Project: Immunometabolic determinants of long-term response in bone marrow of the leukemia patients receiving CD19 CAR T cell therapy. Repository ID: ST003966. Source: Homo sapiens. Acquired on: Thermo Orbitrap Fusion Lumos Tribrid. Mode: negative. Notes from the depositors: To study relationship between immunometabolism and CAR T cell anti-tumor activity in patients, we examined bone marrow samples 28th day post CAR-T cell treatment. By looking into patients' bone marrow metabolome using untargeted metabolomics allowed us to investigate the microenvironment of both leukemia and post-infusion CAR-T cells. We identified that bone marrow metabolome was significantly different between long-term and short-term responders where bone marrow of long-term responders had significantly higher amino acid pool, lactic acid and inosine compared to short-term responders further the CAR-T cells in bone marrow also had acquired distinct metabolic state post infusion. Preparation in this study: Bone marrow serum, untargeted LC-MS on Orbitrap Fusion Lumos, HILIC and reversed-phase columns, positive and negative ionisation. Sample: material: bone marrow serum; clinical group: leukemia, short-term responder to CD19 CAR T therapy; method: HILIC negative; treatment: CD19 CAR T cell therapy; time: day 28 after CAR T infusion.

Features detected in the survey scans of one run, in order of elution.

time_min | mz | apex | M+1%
8.47 | 114.028 | 7.7e4 | -
8.48 | 161.009 | 2.9e5 | -
8.48 | 329.087 | 1.8e5 | 11
8.49 | 649.217 | 1.7e5 | 20
8.49 | 74.036 | 7.9e4 | -
8.50 | 395.116 | 3.6e5 | 13
8.50 | 203.020 | 3.0e5 | 5
8.50 | 162.015 | 1.5e5 | -
8.50 | 371.072 | 1.4e5 | 13
8.50 | 265.021 | 8.9e4 | -
8.51 | 319.027 | 1.1e6 | 10
8.51 | 293.114 | 3.6e5 | 14
8.51 | 309.068 | 2.0e5 | -
8.51 | 230.039 | 1.7e5 | -
8.51 | 228.068 | 1.1e5 | -
8.51 | 378.994 | 9.6e4 | -
8.51 | 356.156 | 8.4e4 | -
8.51 | 167.044 | 8.0e4 | -
8.52 | 440.138 | 3.4e5 | 14
8.52 | 188.104 | 2.4e5 | -
8.52 | 397.005 | 1.1e5 | -
8.52 | 145.098 | 9.5e4 | -
8.53 | 487.179 | 2.2e5 | 18
8.54 | 399.111 | 3.5e5 | -
8.54 | 272.995 | 2.6e5 | -
8.54 | 354.090 | 2.3e5 | 10
8.54 | 358.085 | 2.0e5 | -
8.54 | 182.013 | 1.5e5 | -
8.54 | 313.063 | 1.4e5 | -
8.54 | 279.000 | 1.3e5 | 20
8.54 | 279.997 | 1.3e5 | -
8.54 | 320.048 | 1.0e5 | -
8.54 | 526.136 | 7.4e4 | -
8.55 | 446.152 | 5.0e5 | 14
8.55 | 355.978 | 2.0e5 | 16
8.55 | 337.967 | 1.4e5 | -
8.55 | 189.013 | 1.1e5 | -
8.55 | 282.023 | 1.0e5 | -
8.56 | 186.038 | 8.1e5 | 6
8.56 | 345.032 | 2.6e5 | 15
8.56 | 111.009 | 2.4e5 | -
8.56 | 304.005 | 2.1e5 | -
8.56 | 154.999 | 1.5e5 | 18
8.56 | 323.050 | 1.4e5 | -
8.56 | 268.041 | 1.1e5 | -
8.56 | 161.994 | 9.4e4 | -
8.56 | 350.045 | 7.9e4 | -
8.57 | 176.981 | 4.9e5 | -
8.57 | 286.912 | 2.4e5 | -
8.57 | 210.931 | 2.3e5 | -
8.57 | 233.924 | 1.7e5 | 11
8.57 | 258.984 | 1.4e5 | -
8.57 | 288.909 | 1.1e5 | -
8.57 | 310.902 | 1.1e5 | -
8.58 | 116.928 | 4.0e5 | -
8.58 | 148.061 | 2.8e5 | -
8.58 | 256.961 | 2.1e5 | -
8.58 | 234.921 | 1.6e5 | -
8.58 | 254.961 | 1.2e5 | -
8.58 | 250.982 | 1.1e5 | -
8.58 | 232.979 | 8.0e4 | -
8.58 | 314.928 | 7.3e4 | -
8.59 | 258.071 | 6.7e5 | 8
8.60 | 299.097 | 9.9e5 | 8
8.60 | 284.099 | 2.8e5 | 16
8.60 | 381.101 | 8.9e4 | -
8.60 | 453.133 | 1.3e5 | -
8.60 | 189.005 | 1.1e5 | -
8.61 | 213.049 | 1.2e6 | 7
8.61 | 174.041 | 1.1e6 | 6
8.61 | 114.020 | 9.2e5 | 4
8.61 | 311.110 | 8.7e5 | 9
8.61 | 132.049 | 7.2e5 | 17
8.61 | 305.012 | 5.6e5 | 10
8.61 | 439.117 | 3.2e5 | 14
8.61 | 95.025 | 2.8e5 | -
8.61 | 367.085 | 2.3e5 | -
8.61 | 325.125 | 1.3e5 | -
8.61 | 293.049 | 1.2e5 | -
8.61 | 132.043 | 1.2e5 | -
8.61 | 242.052 | 1.2e5 | -
8.61 | 269.088 | 8.8e4 | -
8.61 | 99.009 | 8.7e4 | -
8.61 | 300.006 | 8.6e4 | -
8.61 | 216.024 | 8.1e4 | -
8.61 | 130.051 | 7.6e4 | -
8.61 | 246.987 | 7.4e4 | -
8.62 | 234.002 | 4.2e5 | 8
8.62 | 168.030 | 3.0e5 | -
8.62 | 295.052 | 2.0e5 | -
8.62 | 212.020 | 1.7e5 | -
8.62 | 388.038 | 1.6e5 | -
8.62 | 161.057 | 9.2e4 | -
8.62 | 383.115 | 7.8e4 | -
8.63 | 188.056 | 5.1e5 | 7
8.63 | 473.163 | 4.5e5 | 19
8.63 | 377.086 | 2.7e5 | 17
8.63 | 308.099 | 1.9e5 | -
8.63 | 221.067 | 1.5e5 | -
8.63 | 382.989 | 1.0e5 | -
8.64 | 259.013 | 1.1e5 | -
8.64 | 341.109 | 8.8e4 | -
8.64 | 317.055 | 8.5e4 | -
8.64 | 404.105 | 7.9e4 | -
8.65 | 167.997 | 4.6e5 | -
8.65 | 368.084 | 1.4e5 | -
8.65 | 410.127 | 1.0e5 | -
8.65 | 212.104 | 7.5e4 | -
8.66 | 328.124 | 8.3e5 | 10
8.66 | 175.072 | 4.5e5 | 7
8.66 | 165.040 | 3.4e5 | -
8.66 | 296.052 | 1.3e5 | -
8.66 | 516.205 | 9.0e4 | -
8.66 | 306.142 | 7.7e4 | -
8.67 | 411.127 | 4.9e5 | 11
8.67 | 157.062 | 1.3e5 | -
8.67 | 354.152 | 1.3e5 | -
8.67 | 175.085 | 1.1e5 | -
8.67 | 389.145 | 9.8e4 | -
8.67 | 210.065 | 7.2e4 | -
8.68 | 348.054 | 4.0e5 | 12
8.68 | 147.030 | 3.7e5 | 6
8.68 | 227.115 | 2.3e5 | -
8.68 | 453.170 | 2.0e5 | -
8.68 | 162.077 | 1.9e5 | -
8.68 | 568.245 | 1.9e5 | -
8.68 | 232.047 | 1.4e5 | -
8.68 | 338.095 | 3.0e5 | 12
8.68 | 342.140 | 2.6e5 | 13
8.68 | 301.113 | 8.5e4 | -
8.68 | 196.070 | 7.4e4 | -
8.69 | 325.114 | 1.4e5 | -
8.69 | 420.098 | 9.0e4 | -
8.71 | 377.086 | 1.1e5 | -
8.72 | 96.976 | 2.7e5 | -
8.72 | 245.114 | 2.1e5 | -
8.72 | 236.971 | 2.1e5 | -
8.72 | 267.096 | 1.3e5 | -
8.72 | 401.130 | 1.2e5 | -
8.72 | 341.109 | 8.4e4 | -
8.73 | 256.961 | 3.4e5 | -
8.73 | 174.954 | 2.5e5 | -
8.73 | 286.951 | 1.2e5 | -
8.74 | 233.924 | 2.3e5 | 13
8.74 | 250.982 | 1.7e5 | -
8.74 | 98.972 | 1.2e5 | -
8.75 | 205.083 | 8.7e5 | 8
8.75 | 208.935 | 7.4e5 | -
8.75 | 196.994 | 5.6e5 | -
8.75 | 292.892 | 4.4e5 | -
8.75 | 115.004 | 3.8e5 | -
8.75 | 286.912 | 3.7e5 | -
8.75 | 210.931 | 3.3e5 | -
8.75 | 310.902 | 2.0e5 | -
8.75 | 305.023 | 2.0e5 | 10
8.75 | 314.928 | 2.0e5 | 21
8.75 | 234.921 | 2.0e5 | -
8.75 | 288.909 | 1.7e5 | -
8.75 | 194.906 | 1.6e5 | -
8.75 | 141.020 | 1.4e5 | -
8.75 | 197.007 | 1.2e5 | -
8.75 | 309.109 | 1.2e5 | -
8.75 | 156.997 | 1.1e5 | -
8.75 | 370.869 | 9.5e4 | -
8.75 | 252.979 | 9.4e4 | -
8.75 | 262.990 | 9.1e4 | -
8.75 | 387.026 | 8.9e4 | -
8.75 | 293.891 | 8.6e4 | -
8.75 | 336.964 | 8.5e4 | -
8.75 | 146.966 | 8.3e4 | -
8.75 | 288.969 | 8.1e4 | -
8.75 | 334.939 | 8.1e4 | 20
8.75 | 331.091 | 8.0e4 | -
8.75 | 141.023 | 7.8e4 | -
8.75 | 313.931 | 7.8e4 | -
8.76 | 155.002 | 4.0e5 | -
8.76 | 173.957 | 2.4e5 | -
8.76 | 292.946 | 1.8e5 | -
8.76 | 336.910 | 1.1e5 | -
8.76 | 374.895 | 7.6e4 | -
8.76 | 276.963 | 1.2e5 | -
8.77 | 154.947 | 5.9e5 | -
8.77 | 254.961 | 2.8e5 | -
8.77 | 223.020 | 2.1e5 | -
8.77 | 358.946 | 1.1e5 | -
8.77 | 267.072 | 1.1e5 | -
8.77 | 382.101 | 1.1e5 | -
8.77 | 235.954 | 1.0e5 | -
8.77 | 156.991 | 8.0e4 | -
8.78 | 234.976 | 5.6e5 | -
8.78 | 276.943 | 1.4e5 | -
8.78 | 194.989 | 1.4e5 | -
8.78 | 127.001 | 7.6e4 | -
8.79 | 171.006 | 2.8e5 | -
8.79 | 396.115 | 8.0e4 | -
8.79 | 253.009 | 7.2e4 | -
8.81 | 139.038 | 3.6e5 | 6
8.81 | 287.012 | 2.2e5 | 7
8.81 | 166.984 | 1.7e5 | -
8.82 | 269.002 | 8.2e5 | -
8.82 | 203.030 | 4.2e5 | -
8.82 | 205.009 | 3.7e5 | 7
8.82 | 137.058 | 2.6e5 | -
8.82 | 269.984 | 2.5e5 | 9
8.82 | 349.026 | 1.8e5 | -
8.82 | 285.033 | 1.7e5 | -
8.82 | 351.005 | 1.3e5 | -
8.82 | 414.998 | 9.3e4 | 24
8.82 | 284.976 | 7.5e4 | -
8.83 | 256.068 | 1.3e5 | -
8.83 | 152.002 | 9.7e4 | -
8.84 | 176.044 | 2.1e5 | -
8.84 | 294.227 | 7.5e4 | 23
8.86 | 258.047 | 1.1e5 | -
8.86 | 248.102 | 8.8e4 | -
8.86 | 323.029 | 8.5e4 | -
8.86 | 236.065 | 2.9e5 | 10
8.86 | 161.057 | 7.9e4 | -
8.87 | 250.081 | 3.7e5 | 10
8.87 | 345.129 | 1.1e5 | -
8.87 | 331.114 | 9.9e4 | -
8.88 | 234.921 | 1.1e5 | -
8.88 | 343.067 | 9.4e4 | -
8.88 | 286.951 | 8.8e4 | -
8.89 | 232.925 | 8.4e5 | -
8.89 | 508.745 | 2.1e5 | 53
8.89 | 275.039 | 1.5e5 | -
8.89 | 178.072 | 1.4e5 | -
8.89 | 342.043 | 1.3e5 | 13
8.89 | 396.115 | 7.6e4 | -
8.90 | 157.012 | 2.4e5 | -
8.90 | 311.000 | 1.4e5 | -
8.90 | 253.050 | 9.6e4 | -
8.90 | 267.072 | 9.6e4 | -
8.90 | 235.954 | 8.5e4 | -
8.91 | 195.051 | 1.2e6 | 7
8.91 | 270.003 | 4.1e5 | 10
8.91 | 228.997 | 4.0e5 | 6
8.91 | 208.935 | 3.6e5 | -
8.91 | 175.036 | 2.0e5 | -
8.91 | 138.971 | 1.7e5 | -
8.91 | 210.931 | 1.6e5 | -
8.91 | 286.912 | 1.3e5 | -
8.91 | 310.902 | 1.0e5 | -
8.91 | 93.046 | 8.9e4 | -
8.91 | 328.028 | 8.4e4 | -
8.91 | 239.015 | 7.5e4 | -
8.91 | 210.969 | 7.4e4 | -
8.92 | 132.030 | 1.5e5 | -
8.93 | 250.031 | 6.4e5 | 7
8.93 | 345.079 | 1.6e5 | -
8.93 | 332.034 | 1.2e5 | -
8.94 | 168.028 | 1.1e6 | -
8.94 | 228.049 | 3.8e5 | 7
8.94 | 323.097 | 2.5e5 | -
8.94 | 398.032 | 2.0e5 | -
8.94 | 420.014 | 1.4e5 | -
8.94 | 229.047 | 7.3e4 | -
8.95 | 371.001 | 2.9e5 | -
8.95 | 357.035 | 2.1e5 | -
8.95 | 349.019 | 1.7e5 | -
8.95 | 353.028 | 1.7e5 | -
8.95 | 372.996 | 1.2e5 | -
8.95 | 168.981 | 1.1e5 | -
8.95 | 147.043 | 1.1e5 | -
8.95 | 244.014 | 8.8e4 | -
8.95 | 351.015 | 8.6e4 | -
8.95 | 103.004 | 7.6e4 | -
8.96 | 94.981 | 1.8e5 | -
8.96 | 147.030 | 1.5e5 | -
8.96 | 306.077 | 1.3e5 | -
8.96 | 239.034 | 1.2e5 | -
8.96 | 267.011 | 1.1e5 | -
8.96 | 457.022 | 8.8e4 | -
8.97 | 78.959 | 9.1e5 | -
8.97 | 266.005 | 5.0e5 | -
8.97 | 696.774 | 4.4e5 | 73
8.97 | 191.067 | 3.5e5 | -
8.97 | 287.987 | 3.0e5 | -
8.97 | 171.066 | 1.8e5 | -
8.97 | 341.966 | 1.5e5 | 14
8.97 | 201.136 | 1.4e5 | -
8.97 | 269.984 | 1.1e5 | -
8.97 | 385.964 | 9.2e4 | -
8.97 | 338.049 | 8.2e4 | -
8.97 | 174.954 | 7.9e4 | -
8.97 | 309.969 | 7.8e4 | -
8.97 | 165.019 | 7.6e4 | -
8.98 | 160.062 | 7.6e5 | -
8.98 | 207.015 | 7.0e5 | 6
8.98 | 244.023 | 1.7e5 | -
8.98 | 353.010 | 1.7e5 | 15
8.98 | 182.043 | 8.2e4 | -
8.98 | 348.956 | 8.0e4 | -
8.99 | 75.009 | 4.8e5 | -
8.99 | 194.039 | 1.6e5 | -
9.00 | 216.928 | 1.0e6 | -
9.00 | 194.947 | 9.6e5 | -
9.00 | 176.936 | 7.3e5 | -
9.00 | 336.888 | 6.7e5 | -
9.00 | 198.918 | 6.2e5 | -
9.00 | 314.906 | 4.3e5 | -
9.00 | 196.048 | 3.3e5 | -
9.00 | 318.877 | 1.9e5 | -
9.00 | 456.847 | 1.8e5 | -
9.00 | 434.865 | 1.7e5 | -
9.00 | 274.021 | 1.6e5 | -
9.00 | 260.976 | 1.2e5 | -
9.00 | 412.883 | 9.2e4 | -
9.00 | 307.959 | 7.9e4 | -
9.00 | 191.030 | 7.4e4 | -
9.00 | 358.869 | 7.4e4 | -
9.01 | 178.973 | 5.2e5 | -
9.01 | 174.947 | 4.3e5 | -
9.01 | 252.039 | 1.7e5 | -
9.01 | 254.913 | 1.5e5 | -
9.01 | 298.932 | 1.4e5 | -
9.01 | 198.983 | 1.0e5 | -
9.01 | 282.958 | 9.5e4 | -
9.01 | 238.910 | 8.9e4 | -
9.01 | 276.895 | 7.6e4 | -
9.01 | 234.914 | 7.3e4 | -
9.02 | 217.083 | 7.1e5 | -
9.02 | 279.072 | 4.2e5 | -
9.02 | 174.052 | 3.1e5 | -
9.02 | 259.022 | 1.5e5 | -
9.02 | 239.065 | 1.3e5 | -
9.02 | 355.088 | 9.7e4 | -
9.03 | 111.009 | 5.6e5 | 7
9.03 | 78.961 | 8.3e4 | -
9.03 | 265.057 | 8.2e4 | -
9.04 | 115.004 | 3.3e5 | -
9.04 | 300.049 | 2.0e5 | -
9.04 | 114.028 | 1.6e5 | -
9.04 | 251.989 | 9.1e4 | -
9.04 | 272.054 | 8.0e4 | -
9.04 | 494.938 | 7.7e4 | -
9.04 | 339.201 | 7.3e4 | -
9.05 | 291.083 | 1.1e6 | 13
9.05 | 229.012 | 6.7e5 | -
9.05 | 472.956 | 2.0e5 | -
9.05 | 197.049 | 1.2e5 | -
9.05 | 474.953 | 1.0e5 | -
9.06 | 374.979 | 6.0e5 | 10
9.06 | 378.975 | 2.0e5 | -
9.06 | 311.169 | 1.7e5 | 22
9.06 | 261.038 | 8.1e4 | -
9.08 | 463.954 | 3.2e5 | -
9.08 | 121.029 | 2.2e5 | -
9.08 | 88.988 | 1.7e5 | -
9.09 | 186.125 | 6.5e5 | 9
9.09 | 247.094 | 1.0e5 | -
9.10 | 348.001 | 4.7e5 | -
9.10 | 601.778 | 3.0e5 | 61
9.10 | 345.017 | 1.6e5 | -
9.11 | 351.056 | 7.4e5 | 10
9.11 | 425.998 | 1.6e5 | -
9.11 | 345.007 | 1.4e5 | -
9.11 | 72.993 | 1.4e5 | -
9.11 | 351.997 | 1.2e5 | -
9.11 | 710.981 | 8.5e4 | -
9.11 | 104.928 | 7.8e4 | -
9.12 | 178.296 | 1.2e5 | -
9.12 | 131.035 | 1.2e5 | -
9.12 | 366.985 | 9.5e4 | -
9.13 | 172.109 | 4.0e5 | -
9.13 | 166.975 | 1.5e5 | -
9.14 | 461.965 | 2.9e5 | -
9.14 | 203.067 | 1.4e5 | -
9.14 | 303.084 | 1.3e5 | -
9.14 | 185.057 | 1.1e5 | -
9.15 | 129.056 | 2.9e5 | -
9.15 | 159.114 | 1.8e5 | -
9.16 | 293.176 | 8.0e5 | 18
9.16 | 343.949 | 2.2e5 | -
9.16 | 289.068 | 1.8e5 | -
9.16 | 236.105 | 1.8e5 | 19
9.16 | 271.057 | 1.5e5 | -
9.16 | 130.087 | 1.3e5 | -
9.16 | 343.935 | 8.4e4 | -
9.17 | 155.002 | 3.1e5 | -
9.17 | 221.155 | 1.8e5 | -
9.17 | 171.041 | 1.5e5 | -
9.17 | 128.035 | 1.5e5 | -
9.17 | 296.087 | 1.4e5 | -
9.17 | 145.062 | 1.4e5 | -
9.17 | 242.176 | 1.1e5 | -
9.17 | 309.171 | 1.1e5 | -
9.18 | 303.131 | 9.5e4 | -
9.18 | 245.984 | 7.8e4 | -
9.19 | 233.078 | 1.9e5 | -
9.19 | 187.120 | 1.2e5 | -
9.19 | 289.033 | 1.1e5 | -
9.21 | 149.009 | 2.1e5 | -
9.22 | 688.998 | 5.4e5 | 34
9.22 | 731.318 | 2.3e5 | -
9.22 | 245.995 | 1.8e5 | -
9.22 | 203.067 | 1.4e5 | -
9.22 | 185.949 | 1.1e5 | -
9.22 | 344.062 | 1.0e5 | -
